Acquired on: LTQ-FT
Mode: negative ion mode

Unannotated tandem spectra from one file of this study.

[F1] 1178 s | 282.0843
150.0074(100%), 133.0487(4%)

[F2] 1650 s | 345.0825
299.1040(100%), 137.0507(3%)

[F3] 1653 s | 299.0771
136.9492(100%), 253.1239(5%), 93.0051(4%)

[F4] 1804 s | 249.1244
135.0020(100%), 207.1366(31%), 178.0952(3%), 234.1522(3%)

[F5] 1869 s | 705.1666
513.2823(100%), 339.2377(9%), 321.1890(8%), 469.2640(4%),
229.1659(3%), 403.2698(2%), 595.2173(2%)

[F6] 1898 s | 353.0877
191.0326(100%), 179.0210(37%), 135.0884(6%), 173.0907(3%)

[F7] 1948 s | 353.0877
191.0305(100%), 179.0411(41%), 192.0615(8%), 135.0398(7%),
180.1250(4%), 173.1682(3%)

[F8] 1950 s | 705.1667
514.2415(100%), 515.2913(34%), 513.2588(33%), 339.1705(7%),
340.1431(6%), 322.1172(5%), 321.1540(5%), 470.2032(3%)

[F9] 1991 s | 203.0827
159.0475(100%), 116.0092(32%), 142.0382(14%), 186.0883(7%),
173.1222(2%)

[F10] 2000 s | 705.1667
513.1848(100%), 321.1965(13%), 339.2646(11%), 469.3527(3%),
485.2603(3%), 295.1860(3%), 293.0925(2%)

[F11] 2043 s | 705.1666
513.2599(100%), 321.1161(25%), 514.3656(18%), 339.1311(13%),
469.2299(6%), 295.1449(5%), 322.2234(5%), 293.1331(3%),
340.2450(2%)

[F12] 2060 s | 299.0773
136.9287(100%), 263.1978(2%)
